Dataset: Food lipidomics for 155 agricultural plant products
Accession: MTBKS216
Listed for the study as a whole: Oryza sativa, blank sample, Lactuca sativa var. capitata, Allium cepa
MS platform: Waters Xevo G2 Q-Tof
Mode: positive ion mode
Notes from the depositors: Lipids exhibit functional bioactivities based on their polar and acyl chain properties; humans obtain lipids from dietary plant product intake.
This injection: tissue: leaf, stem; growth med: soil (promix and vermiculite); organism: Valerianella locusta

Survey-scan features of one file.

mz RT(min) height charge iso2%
642.620 6.56 1.1e3 - -
1052.828 6.56 5.9e2 - -
652.662 6.56 4.9e2 - -
563.576 6.57 1.6e3 1 -
846.697 6.57 4.9e2 - -
1444.961 6.57 4.3e2 - -
716.507 6.57 3.2e2 - -
1443.967 6.57 2.9e2 - -
813.625 6.57 2.8e2 - -
808.554 6.57 2.7e2 - -
842.649 6.58 7.2e2 - -
896.704 6.58 6.9e2 - -
907.534 6.58 4.8e2 - -
760.575 6.58 2.8e2 - -
199.171 6.58 2.7e2 - -
786.561 6.59 8.2e2 - -
596.596 6.59 5.3e2 - -
814.619 6.59 4.6e2 - -
726.695 6.59 3.0e2 - -
757.556 6.59 6.2e2 - -
840.648 6.59 4.9e2 - -
1074.840 6.59 4.3e2 - -
921.744 6.59 4.0e2 - -
712.484 6.59 3.5e2 - -
1460.977 6.60 9.9e2 - -
814.589 6.60 5.1e2 - -
1465.982 6.60 4.0e2 - -
786.602 6.60 3.9e2 - -
869.682 6.60 3.8e2 - -
118.088 6.60 3.3e2 - -
607.615 6.60 3.3e2 - -
824.665 6.60 3.3e2 - -
844.705 6.60 2.7e2 - -
861.741 6.61 1.4e3 - -
1076.839 6.61 1.0e3 - -
885.728 6.61 7.1e2 - -
814.640 6.61 6.4e2 - -
568.421 6.61 4.8e2 - -
898.725 6.61 4.5e2 - -
691.514 6.61 4.2e2 - -
779.526 6.61 3.1e2 - -
861.753 6.62 8.9e2 - -
1445.950 6.62 8.0e2 - -
865.685 6.62 5.6e2 1 -
885.551 6.62 5.4e2 - -
1074.873 6.62 3.8e2 - -
816.634 6.62 3.2e2 - -
688.503 6.62 3.0e2 - -
1078.823 6.62 2.7e2 - -
708.688 6.63 1.3e3 1 -
1032.838 6.63 1.2e3 - -
862.728 6.63 6.8e2 - -
874.590 6.63 5.7e2 - -
1073.854 6.63 5.6e2 - -
812.613 6.63 5.4e2 - -
610.625 6.63 3.7e2 - -
979.784 6.63 3.4e2 - -
715.508 6.63 3.4e2 - -
579.560 6.63 2.8e2 - -
656.636 6.64 1.3e3 1 -
873.716 6.64 6.4e2 - -
688.477 6.64 3.6e2 - -
692.512 6.64 3.4e2 - -
783.607 6.65 8.2e2 - -
780.537 6.65 7.5e2 - -
1446.956 6.65 6.5e2 - -
1461.959 6.65 5.8e2 - -
947.770 6.65 5.6e2 - -
843.672 6.65 5.4e2 - -
760.576 6.65 5.2e2 - -
911.746 6.65 3.8e2 - -
1027.845 6.65 3.1e2 - -
837.694 6.67 7.7e2 - -
929.631 6.67 6.4e2 - -
638.638 6.67 4.6e2 - -
874.739 6.67 3.7e2 - -
1034.827 6.67 3.5e2 - -
886.700 6.67 3.1e2 - -
908.534 6.67 2.8e2 - -
484.509 6.68 9.2e2 - -
945.732 6.68 8.8e2 - -
836.668 6.68 7.7e2 - -
1026.822 6.68 7.1e2 - -
929.614 6.68 4.9e2 1 -
1467.922 6.68 4.9e2 - -
907.723 6.68 3.8e2 - -
167.034 6.68 3.2e2 - -
621.616 6.68 2.8e2 - -
1074.855 6.68 2.8e2 1 -
338.339 6.70 6.1e2 - -
740.702 6.70 6.0e2 - -
910.685 6.70 4.7e2 - -
786.590 6.70 4.6e2 - -
929.778 6.70 3.3e2 - -
910.742 6.71 4.9e2 - -
554.436 6.71 4.4e2 - -
610.595 6.71 2.8e2 - -
814.638 6.72 6.0e2 - -
885.703 6.72 5.8e2 - -
828.711 6.72 2.6e2 - -
